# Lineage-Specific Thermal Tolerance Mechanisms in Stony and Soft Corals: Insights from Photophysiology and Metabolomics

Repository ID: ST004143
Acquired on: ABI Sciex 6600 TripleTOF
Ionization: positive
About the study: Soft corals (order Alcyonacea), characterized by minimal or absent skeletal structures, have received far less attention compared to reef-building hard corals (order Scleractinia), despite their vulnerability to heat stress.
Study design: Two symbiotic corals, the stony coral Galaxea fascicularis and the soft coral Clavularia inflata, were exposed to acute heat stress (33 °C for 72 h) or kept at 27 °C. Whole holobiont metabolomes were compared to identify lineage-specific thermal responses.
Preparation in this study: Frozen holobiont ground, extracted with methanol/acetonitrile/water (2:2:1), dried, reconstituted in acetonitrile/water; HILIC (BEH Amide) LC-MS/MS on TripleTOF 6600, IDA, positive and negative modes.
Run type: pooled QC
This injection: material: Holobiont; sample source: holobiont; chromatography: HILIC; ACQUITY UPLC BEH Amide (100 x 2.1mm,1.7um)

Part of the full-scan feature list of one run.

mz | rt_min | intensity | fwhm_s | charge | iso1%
99.055 | 0.15 | 2.3e7 | 20 | - | -
126.078 | 0.17 | 1.7e7 | 13 | - | -
818.310 | 0.36 | 2.5e7 | 3 | 1 | 42
788.299 | 0.36 | 1.8e7 | 3 | 1 | 45
409.172 | 0.37 | 3.2e8 | 3 | 1 | 20
453.198 | 0.37 | 5.1e7 | 3 | 1 | 22
457.193 | 0.37 | 4.3e7 | 3 | 1 | 22
504.209 | 0.37 | 4.1e7 | 3 | 1 | 25
774.284 | 0.37 | 2.6e7 | 3 | 1 | 40
663.252 | 0.37 | 2.4e7 | 3 | 1 | 32
578.246 | 0.37 | 2.4e7 | 3 | 1 | 31
582.241 | 0.37 | 2.3e7 | 3 | 1 | 27
392.145 | 0.37 | 1.9e7 | 3 | 1 | 20
430.101 | 0.37 | 1.9e7 | 3 | 1 | 17
697.257 | 0.37 | 1.8e7 | 3 | 1 | 34
822.305 | 0.37 | 1.8e7 | 3 | 1 | 42
395.156 | 0.38 | 6.7e7 | 3 | 1 | 19
649.237 | 0.38 | 3.3e7 | 3 | 1 | 36
679.256 | 0.38 | 2.5e7 | 4 | 1 | 35
635.231 | 0.39 | 3.5e7 | 4 | 1 | 23
439.183 | 0.39 | 2.9e7 | 4 | 1 | 23
771.284 | 0.39 | 2.3e7 | 3 | 1 | 37
549.194 | 0.40 | 2.1e8 | 3 | 1 | 24
646.236 | 0.40 | 1.8e8 | 3 | 1 | 33
524.187 | 0.40 | 1.4e8 | 3 | 1 | 25
538.203 | 0.40 | 6.9e7 | 3 | 1 | 27
794.270 | 0.40 | 4.7e7 | 4 | 1 | 37
789.257 | 0.40 | 4.6e7 | 4 | 1 | 37
803.273 | 0.40 | 3.2e7 | 5 | - | -
478.194 | 0.40 | 3.0e7 | 4 | 1 | 30
492.161 | 0.40 | 2.7e7 | 3 | - | -
479.166 | 0.40 | 2.3e7 | 3 | - | -
506.177 | 0.40 | 1.7e7 | 4 | - | -
564.231 | 0.40 | 1.7e7 | 5 | 1 | 25
889.309 | 0.40 | 1.6e7 | 5 | 1 | 43
424.147 | 0.41 | 1.1e8 | 3 | 1 | 21
554.210 | 0.41 | 4.7e7 | 3 | 1 | 26
750.246 | 0.41 | 4.5e7 | 3 | 1 | 40
413.167 | 0.41 | 4.3e7 | 3 | 1 | 20
632.220 | 0.41 | 4.1e7 | 3 | 1 | 34
528.183 | 0.41 | 3.8e7 | 3 | 1 | 22
903.325 | 0.41 | 3.4e7 | 5 | 1 | 48
535.179 | 0.41 | 3.3e7 | 3 | 1 | 22
510.173 | 0.41 | 2.5e7 | 5 | 1 | 28
917.341 | 0.41 | 2.5e7 | 5 | 1 | 48
571.188 | 0.41 | 1.7e7 | 3 | 1 | 25
521.188 | 0.42 | 6.1e8 | 3 | 1 | 26
664.210 | 0.42 | 2.1e8 | 3 | 1 | 29
678.225 | 0.42 | 1.5e8 | 3 | 1 | 31
607.225 | 0.42 | 2.9e7 | 4 | 1 | 26
491.178 | 0.42 | 2.8e7 | 3 | - | -
412.135 | 0.42 | 2.1e7 | 3 | - | -
632.184 | 0.42 | 1.8e7 | 3 | - | -
510.182 | 0.42 | 1.7e7 | 3 | - | -
778.277 | 0.44 | 1.6e8 | 3 | 1 | 38
792.293 | 0.44 | 9.7e7 | 4 | 1 | 41
507.172 | 0.44 | 9.2e7 | 3 | 1 | 23
669.225 | 0.44 | 7.6e7 | 3 | 1 | 33
683.241 | 0.44 | 5.7e7 | 3 | 1 | 32
625.199 | 0.44 | 4.8e7 | 3 | 1 | 30
764.261 | 0.44 | 4.4e7 | 5 | 1 | 36
593.209 | 0.44 | 3.3e7 | 4 | 1 | 29
356.145 | 0.44 | 2.6e7 | 3 | - | -
496.156 | 0.44 | 2.2e7 | 3 | 1 | 25
650.194 | 0.44 | 2.0e7 | 3 | - | -
522.219 | 0.44 | 1.6e7 | 3 | - | -
579.206 | 0.44 | 1.6e7 | 3 | - | -
539.162 | 0.45 | 1.7e8 | 3 | 1 | 24
553.178 | 0.45 | 1.1e8 | 3 | - | -
576.261 | 0.45 | 9.0e7 | 3 | 1 | 36
489.198 | 0.45 | 6.0e7 | 3 | 1 | 26
662.231 | 0.45 | 2.8e7 | 3 | - | -
653.230 | 0.46 | 2.0e8 | 3 | 1 | 30
667.246 | 0.46 | 1.0e8 | 3 | 1 | 33
396.140 | 0.46 | 5.3e7 | 3 | 1 | 18
639.215 | 0.46 | 4.7e7 | 5 | 1 | 29
901.346 | 0.46 | 4.1e7 | 4 | 1 | 48
732.273 | 0.46 | 3.6e7 | 3 | 1 | 39
718.257 | 0.46 | 3.5e7 | 3 | 1 | 34
887.330 | 0.46 | 3.2e7 | 3 | 1 | 45
454.157 | 0.46 | 2.8e7 | 3 | 1 | 17
468.161 | 0.46 | 1.8e7 | 4 | 1 | 25
762.283 | 0.47 | 1.0e8 | 3 | 1 | 36
537.183 | 0.47 | 6.9e7 | 3 | 1 | 25
558.193 | 0.47 | 2.1e7 | 2 | 1 | 28
933.335 | 0.47 | 2.0e7 | 3 | 1 | 49
397.172 | 0.47 | 1.7e7 | 3 | - | -
822.304 | 0.48 | 1.8e8 | 3 | 1 | 40
836.319 | 0.48 | 1.3e8 | 3 | 1 | 43
776.298 | 0.48 | 1.1e8 | 4 | 1 | 38
637.236 | 0.48 | 1.0e8 | 3 | 1 | 35
651.251 | 0.48 | 8.8e7 | 3 | 1 | 31
707.289 | 0.48 | 7.5e7 | 3 | - | -
808.288 | 0.48 | 6.3e7 | 3 | 1 | 37
947.351 | 0.48 | 5.9e7 | 4 | 1 | 47
551.199 | 0.48 | 4.4e7 | 3 | 1 | 28
961.367 | 0.48 | 3.4e7 | 4 | 1 | 52
693.273 | 0.48 | 3.4e7 | 4 | 1 | 35
544.177 | 0.48 | 3.2e7 | 3 | - | -
523.168 | 0.48 | 2.9e7 | 3 | - | -
890.330 | 0.48 | 2.2e7 | 3 | 1 | 42
876.314 | 0.48 | 1.8e7 | 3 | - | -
582.241 | 0.49 | 2.0e8 | 3 | 1 | 30
697.256 | 0.49 | 1.1e8 | 3 | 1 | 34
565.214 | 0.49 | 1.0e8 | 4 | 1 | 29
568.226 | 0.49 | 7.7e7 | 3 | 1 | 28
711.272 | 0.49 | 6.7e7 | 3 | - | -
765.283 | 0.49 | 4.3e7 | 3 | 1 | 41
412.135 | 0.49 | 3.3e7 | 3 | - | -
626.220 | 0.49 | 3.3e7 | 2 | 1 | 34
440.166 | 0.49 | 3.1e7 | 3 | 1 | 23
751.267 | 0.49 | 2.0e7 | 3 | 1 | 33
587.197 | 0.49 | 1.8e7 | 4 | 1 | 33
804.329 | 0.50 | 2.1e8 | 2 | 1 | 41
1047.404 | 0.50 | 7.8e7 | 3 | 1 | 51
665.267 | 0.51 | 8.4e8 | 3 | 1 | 34
679.282 | 0.51 | 8.2e8 | 3 | 1 | 35
936.371 | 0.51 | 2.9e8 | 2 | 1 | 49
922.356 | 0.51 | 1.9e8 | 3 | 1 | 46
790.314 | 0.51 | 1.6e8 | 2 | 1 | 45
950.388 | 0.51 | 1.3e8 | 2 | 1 | 47
649.271 | 0.51 | 4.5e7 | 3 | - | -
635.256 | 0.51 | 4.0e7 | 2 | - | -
73.919 | 0.51 | 3.9e7 | 2 | - | -
647.256 | 0.51 | 3.9e7 | 2 | - | -
779.298 | 0.51 | 3.7e7 | 2 | 1 | 45
701.264 | 0.51 | 3.6e7 | 3 | 1 | 43
633.241 | 0.51 | 3.3e7 | 3 | 1 | 41
717.238 | 0.51 | 2.3e7 | 3 | - | -
703.222 | 0.51 | 2.1e7 | 2 | - | -
908.338 | 0.51 | 1.8e7 | 2 | - | -
793.316 | 0.51 | 1.6e7 | 2 | - | -
811.324 | 0.52 | 9.1e8 | 3 | 1 | 39
540.219 | 0.52 | 7.5e8 | 5 | 1 | 26
797.308 | 0.52 | 6.4e8 | 3 | 1 | 38
554.235 | 0.52 | 5.4e8 | 3 | 1 | 28
825.340 | 0.52 | 3.2e8 | 2 | 1 | 43
549.219 | 0.52 | 8.6e7 | 6 | 1 | 24
654.252 | 0.52 | 6.8e7 | 7 | 1 | 34
695.277 | 0.52 | 6.4e7 | 3 | 1 | 34
781.314 | 0.52 | 5.5e7 | 3 | - | -
640.235 | 0.52 | 4.8e7 | 9 | - | -
767.297 | 0.52 | 3.6e7 | 3 | 1 | 40
806.308 | 0.52 | 2.1e7 | 5 | 1 | 55
671.354 | 0.52 | 1.8e7 | 2 | - | -
685.369 | 0.52 | 1.8e7 | 2 | - | -
644.355 | 0.52 | 1.7e7 | 3 | - | -
784.296 | 0.52 | 1.6e7 | 2 | 1 | 37
686.277 | 0.53 | 1.2e9 | 3 | 1 | 34
672.261 | 0.53 | 1.0e9 | 3 | 1 | 34
700.293 | 0.53 | 3.4e8 | 3 | 1 | 36
76.253 | 0.53 | 5.0e7 | 2 | - | -
546.306 | 0.53 | 4.9e7 | 3 | 1 | 25
662.317 | 0.53 | 4.7e7 | 3 | 1 | 32
656.266 | 0.53 | 4.7e7 | 3 | 1 | 33
74.696 | 0.53 | 4.3e7 | 3 | - | -
519.307 | 0.53 | 3.5e7 | 3 | 1 | 27
524.225 | 0.53 | 2.9e7 | 3 | - | -
560.322 | 0.53 | 1.9e7 | 2 | - | -
676.333 | 0.53 | 1.7e7 | 2 | - | -
76.365 | 0.53 | 1.6e7 | 2 | - | -
415.171 | 0.54 | 2.1e9 | 5 | 1 | 22
429.187 | 0.54 | 1.6e9 | 3 | 1 | 21
575.245 | 0.54 | 2.1e8 | 3 | 1 | 25
556.214 | 0.54 | 1.3e8 | 3 | 1 | 26
570.230 | 0.54 | 6.9e7 | 4 | 1 | 28
399.178 | 0.54 | 4.9e7 | 4 | - | -
370.149 | 0.54 | 4.8e7 | 5 | - | -
642.250 | 0.54 | 4.7e7 | 4 | 1 | 24
437.153 | 0.54 | 3.6e7 | 3 | - | -
510.209 | 0.54 | 3.2e7 | 5 | 1 | 24
384.178 | 0.54 | 2.8e7 | 3 | - | -
604.312 | 0.54 | 2.8e7 | 3 | 1 | 38
338.106 | 0.54 | 2.5e7 | 3 | - | -
451.169 | 0.54 | 2.2e7 | 3 | - | -
384.165 | 0.54 | 2.0e7 | 3 | - | -
561.229 | 0.56 | 1.0e9 | 3 | 1 | 27
304.139 | 0.56 | 3.3e8 | 5 | 1 | 16
529.204 | 0.56 | 8.8e7 | 3 | 1 | 31
385.161 | 0.56 | 5.2e7 | 5 | 1 | 23
542.198 | 0.56 | 5.1e7 | 4 | 1 | 22
745.354 | 0.56 | 2.7e7 | 3 | 1 | 38
572.209 | 0.56 | 1.7e7 | 5 | 1 | 32
547.214 | 0.57 | 1.2e9 | 3 | 1 | 25
620.307 | 0.57 | 3.3e8 | 2 | 1 | 38
634.323 | 0.57 | 1.0e8 | 3 | 1 | 35
515.187 | 0.57 | 9.1e7 | 3 | - | -
560.286 | 0.57 | 8.2e7 | 2 | 1 | 38
562.301 | 0.57 | 6.7e7 | 2 | 1 | 36
614.256 | 0.57 | 6.5e7 | 3 | 1 | 33
516.195 | 0.57 | 6.3e7 | 3 | - | -
517.203 | 0.57 | 5.4e7 | 3 | - | -
515.224 | 0.57 | 5.0e7 | 3 | 1 | 25
424.171 | 0.57 | 3.1e7 | 7 | 1 | 24
648.239 | 0.57 | 3.1e7 | 2 | 1 | 34
456.198 | 0.57 | 3.0e7 | 3 | - | -
410.156 | 0.57 | 3.0e7 | 6 | 1 | 21
542.275 | 0.57 | 2.9e7 | 3 | - | -
574.301 | 0.57 | 2.4e7 | 2 | - | -
531.219 | 0.57 | 2.4e7 | 3 | - | -
576.317 | 0.57 | 2.2e7 | 3 | - | -
483.198 | 0.57 | 1.9e7 | 3 | - | -
533.198 | 0.58 | 3.6e8 | 5 | 1 | 27
391.150 | 0.58 | 3.0e8 | 2 | - | -
501.208 | 0.58 | 1.3e8 | 3 | 1 | 25
154.014 | 0.58 | 8.8e7 | 5 | 1 | 8
297.185 | 0.58 | 8.5e7 | 3 | 1 | 24
600.240 | 0.58 | 8.3e7 | 3 | 1 | 29
528.183 | 0.58 | 7.0e7 | 3 | - | -
533.254 | 0.58 | 6.2e7 | 3 | 1 | 44
180.029 | 0.58 | 3.7e7 | 8 | - | -
136.003 | 0.58 | 3.6e7 | 5 | - | -
386.135 | 0.58 | 3.5e7 | 2 | - | -
315.196 | 0.58 | 3.4e7 | 3 | - | -
469.182 | 0.58 | 3.0e7 | 3 | - | -
514.167 | 0.58 | 2.5e7 | 3 | - | -
519.183 | 0.58 | 2.5e7 | 2 | 1 | 26
213.076 | 0.58 | 2.2e7 | 5 | - | -
447.198 | 0.58 | 2.2e7 | 3 | - | -
501.174 | 0.58 | 2.0e7 | 3 | - | -
487.193 | 0.58 | 1.8e7 | 3 | - | -
199.060 | 0.58 | 1.8e7 | 4 | - | -
472.193 | 0.58 | 1.6e7 | 3 | - | -
524.189 | 0.58 | 1.6e7 | 3 | - | -
290.123 | 0.59 | 7.0e8 | 4 | 1 | 13
258.097 | 0.59 | 3.3e8 | 4 | 1 | 13
783.293 | 0.59 | 1.1e8 | 3 | 1 | 31
226.071 | 0.59 | 6.8e7 | 5 | - | -
212.055 | 0.59 | 6.4e7 | 4 | 1 | 12
228.087 | 0.59 | 2.8e7 | 4 | - | -
276.108 | 0.59 | 2.3e7 | 3 | - | -
184.060 | 0.59 | 2.3e7 | 4 | - | -
411.176 | 0.59 | 2.0e7 | 4 | - | -
459.197 | 0.59 | 1.7e7 | 3 | - | -
658.246 | 0.60 | 5.7e8 | 3 | 1 | 30
272.113 | 0.60 | 4.6e8 | 3 | 1 | 13
182.045 | 0.60 | 2.8e8 | 3 | 1 | 9
489.208 | 0.60 | 2.4e8 | 3 | 1 | 23
168.029 | 0.60 | 1.8e8 | 3 | 1 | 8
376.160 | 0.60 | 1.3e8 | 2 | - | -
286.129 | 0.60 | 1.1e8 | 3 | - | -
196.060 | 0.60 | 9.8e7 | 3 | - | -
150.019 | 0.60 | 4.3e7 | 2 | - | -
445.182 | 0.60 | 3.6e7 | 4 | - | -
647.257 | 0.60 | 3.4e7 | 3 | - | -
73.139 | 0.60 | 2.6e7 | 3 | - | -
242.102 | 0.60 | 2.5e7 | 3 | - | -
457.182 | 0.60 | 2.0e7 | 3 | - | -
499.192 | 0.60 | 1.9e7 | 6 | 1 | 21
475.192 | 0.61 | 5.1e8 | 3 | 1 | 21
522.209 | 0.61 | 4.3e8 | 3 | 1 | 28
557.246 | 0.61 | 1.5e8 | 3 | 1 | 29
633.241 | 0.61 | 8.6e7 | 3 | 1 | 30
644.230 | 0.61 | 5.7e7 | 3 | 1 | 34
668.279 | 0.61 | 4.3e7 | 2 | - | -
337.249 | 0.61 | 3.7e7 | 4 | - | -
492.198 | 0.61 | 3.1e7 | 3 | - | -
392.144 | 0.61 | 3.0e7 | 5 | - | -
598.225 | 0.61 | 2.9e7 | 5 | 1 | 32
415.208 | 0.61 | 2.7e7 | 3 | - | -
476.167 | 0.61 | 2.4e7 | 3 | - | -
494.214 | 0.61 | 2.3e7 | 3 | - | -
562.201 | 0.61 | 2.2e7 | 3 | 1 | 36
425.342 | 0.61 | 1.7e7 | 3 | - | -
397.161 | 0.62 | 1.5e9 | 3 | 1 | 19
508.193 | 0.62 | 8.3e8 | 3 | 1 | 26
240.181 | 0.62 | 5.8e8 | 3 | 1 | 10
427.171 | 0.62 | 2.5e8 | 2 | - | -
351.119 | 0.62 | 2.5e8 | 4 | 1 | 17
543.230 | 0.62 | 2.4e8 | 3 | 1 | 25
223.154 | 0.62 | 2.0e8 | 2 | - | -
432.198 | 0.62 | 1.9e8 | 4 | 1 | 19
365.134 | 0.62 | 1.3e8 | 3 | 1 | 20
454.374 | 0.62 | 8.4e7 | 3 | - | -
103.075 | 0.62 | 8.3e7 | 2 | - | -
437.153 | 0.62 | 7.7e7 | 3 | 1 | 24
367.150 | 0.62 | 6.0e7 | 3 | 1 | 16
446.214 | 0.62 | 5.9e7 | 3 | 1 | 15
325.140 | 0.62 | 5.5e7 | 5 | 1 | 15
395.145 | 0.62 | 5.2e7 | 3 | - | -
336.119 | 0.62 | 4.7e7 | 3 | - | -
462.151 | 0.62 | 4.6e7 | 3 | - | -
319.093 | 0.62 | 4.4e7 | 3 | - | -
369.166 | 0.62 | 4.3e7 | 3 | - | -
245.136 | 0.62 | 4.2e7 | 3 | - | -
548.186 | 0.62 | 4.1e7 | 3 | 1 | 30
322.103 | 0.62 | 4.0e7 | 3 | - | -
478.182 | 0.62 | 3.8e7 | 3 | - | -
461.177 | 0.62 | 3.8e7 | 3 | - | -
480.198 | 0.62 | 3.4e7 | 3 | 1 | 25
307.129 | 0.62 | 3.3e7 | 4 | - | -
453.127 | 0.62 | 3.2e7 | 3 | - | -
584.209 | 0.62 | 3.1e7 | 3 | - | -
353.171 | 0.62 | 2.6e7 | 3 | - | -
436.172 | 0.62 | 2.5e7 | 3 | - | -
628.234 | 0.62 | 2.5e7 | 4 | 1 | 26
291.098 | 0.62 | 2.3e7 | 3 | - | -
404.145 | 0.62 | 1.9e7 | 4 | 1 | 25
409.160 | 0.62 | 1.7e7 | 3 | - | -
564.159 | 0.62 | 1.6e7 | 3 | - | -
344.134 | 0.63 | 4.8e7 | 3 | - | -
578.297 | 0.63 | 4.3e7 | 2 | 1 | 34
439.112 | 0.63 | 4.0e7 | 5 | - | -
413.155 | 0.63 | 3.6e7 | 4 | - | -
494.177 | 0.63 | 3.1e7 | 3 | 1 | 19
542.275 | 0.63 | 2.8e7 | 3 | - | -
383.145 | 0.64 | 2.5e9 | 3 | 1 | 18
337.103 | 0.64 | 4.5e8 | 3 | 1 | 17
418.182 | 0.64 | 3.2e8 | 3 | 1 | 20
401.156 | 0.64 | 2.5e8 | 3 | 1 | 18
265.082 | 0.64 | 1.8e8 | 3 | 1 | 14
377.305 | 0.64 | 1.7e8 | 2 | 1 | 26
441.337 | 0.64 | 1.7e8 | 3 | 1 | 31
349.274 | 0.64 | 1.6e8 | 2 | 1 | 19
503.188 | 0.64 | 1.6e8 | 3 | 1 | 19
442.182 | 0.64 | 1.5e8 | 3 | 1 | 20
165.091 | 0.64 | 1.4e8 | 3 | - | -
309.108 | 0.64 | 1.3e8 | 3 | 1 | 14
353.135 | 0.64 | 1.3e8 | 3 | 1 | 16
311.124 | 0.64 | 1.2e8 | 3 | - | -
355.150 | 0.64 | 1.0e8 | 3 | 1 | 16
423.138 | 0.64 | 9.8e7 | 5 | 1 | 18
277.082 | 0.64 | 9.5e7 | 4 | 1 | 17
279.098 | 0.64 | 9.0e7 | 5 | 1 | 12
323.124 | 0.64 | 7.3e7 | 5 | 1 | 13
400.172 | 0.64 | 7.1e7 | 3 | 1 | 22
293.113 | 0.64 | 7.1e7 | 3 | 1 | 15
498.400 | 0.64 | 6.9e7 | 3 | - | -
428.167 | 0.64 | 6.9e7 | 3 | 1 | 17
542.427 | 0.64 | 6.8e7 | 2 | 1 | 32
414.187 | 0.64 | 5.9e7 | 3 | - | -
339.155 | 0.64 | 5.2e7 | 3 | 1 | 21
305.077 | 0.64 | 5.1e7 | 3 | 1 | 11
233.056 | 0.64 | 4.9e7 | 3 | - | -
586.453 | 0.64 | 4.8e7 | 3 | 1 | 41
485.177 | 0.64 | 4.3e7 | 3 | - | -
317.135 | 0.64 | 4.2e7 | 3 | - | -
459.347 | 0.64 | 4.2e7 | 3 | 1 | 32
307.092 | 0.64 | 3.6e7 | 3 | - | -
235.071 | 0.64 | 3.2e7 | 3 | - | -
388.172 | 0.64 | 3.1e7 | 3 | - | -
295.093 | 0.64 | 2.7e7 | 3 | - | -
444.199 | 0.64 | 2.5e7 | 3 | - | -
473.177 | 0.64 | 2.4e7 | 3 | - | -
412.171 | 0.64 | 2.2e7 | 3 | - | -
382.161 | 0.64 | 2.2e7 | 2 | - | -
323.088 | 0.64 | 2.2e7 | 3 | - | -
346.274 | 0.64 | 2.2e7 | 3 | - | -
247.071 | 0.64 | 2.1e7 | 5 | - | -
489.173 | 0.64 | 2.1e7 | 2 | - | -
439.321 | 0.64 | 1.9e7 | 3 | - | -
285.108 | 0.64 | 1.8e7 | 5 | - | -
175.050 | 0.64 | 1.8e7 | 3 | - | -
458.214 | 0.64 | 1.7e7 | 3 | - | -
187.014 | 0.64 | 1.7e7 | 4 | - | -
291.061 | 0.64 | 1.7e7 | 3 | - | -
453.151 | 0.64 | 1.6e7 | 5 | - | -
369.129 | 0.66 | 1.3e8 | 3 | 1 | 17
378.191 | 0.66 | 1.1e8 | 3 | - | -
312.119 | 0.66 | 9.8e7 | 3 | - | -
526.203 | 0.66 | 8.0e7 | 3 | 1 | 26
267.098 | 0.66 | 6.5e7 | 4 | 1 | 10
168.066 | 0.66 | 5.6e7 | 4 | 1 | 11
289.140 | 0.66 | 5.3e7 | 3 | - | -
407.292 | 0.66 | 5.0e7 | 3 | 1 | 21
333.243 | 0.66 | 4.8e7 | 3 | 1 | 22
140.034 | 0.66 | 3.5e7 | 4 | - | -
378.130 | 0.66 | 3.5e7 | 5 | 1 | 17
630.479 | 0.66 | 3.3e7 | 3 | 1 | 44
302.135 | 0.66 | 3.2e7 | 3 | - | -
457.331 | 0.66 | 3.0e7 | 4 | 1 | 31
469.181 | 0.66 | 2.8e7 | 3 | 1 | 20
246.097 | 0.66 | 2.2e7 | 3 | - | -
331.227 | 0.66 | 2.2e7 | 3 | - | -
154.050 | 0.66 | 2.2e7 | 3 | - | -
358.161 | 0.66 | 2.2e7 | 3 | - | -
330.300 | 0.66 | 2.0e7 | 3 | - | -
510.249 | 0.66 | 1.8e7 | 4 | - | -
674.505 | 0.66 | 1.7e7 | 3 | - | -
512.188 | 0.66 | 1.6e7 | 3 | - | -
298.090 | 0.67 | 2.9e7 | 5 | - | -
275.124 | 0.68 | 1.2e8 | 4 | 1 | 12
257.113 | 0.68 | 3.9e7 | 4 | - | -
797.309 | 0.69 | 2.9e7 | 10 | - | -
686.277 | 0.69 | 2.6e7 | 9 | - | -
384.176 | 0.69 | 2.5e7 | 9 | 1 | 15
665.267 | 0.70 | 9.0e7 | 10 | 1 | 37
679.283 | 0.70 | 6.3e7 | 10 | 1 | 37
811.325 | 0.70 | 2.2e7 | 9 | 1 | 36
358.368 | 0.71 | 4.5e7 | 12 | - | -
356.352 | 0.71 | 1.6e7 | 5 | 1 | 30
271.093 | 0.72 | 4.7e7 | 4 | 1 | 13
330.337 | 0.74 | 1.3e8 | 7 | 1 | 22
419.166 | 0.74 | 3.2e7 | 3 | 1 | 20
612.240 | 0.76 | 2.1e7 | 6 | 1 | 30
302.305 | 0.78 | 8.5e7 | 7 | 1 | 20
372.384 | 0.79 | 5.3e7 | 7 | 1 | 25
598.225 | 0.79 | 2.5e7 | 7 | 1 | 33
630.479 | 0.79 | 2.0e7 | 5 | 1 | 35
483.209 | 0.80 | 2.5e7 | 7 | 1 | 20
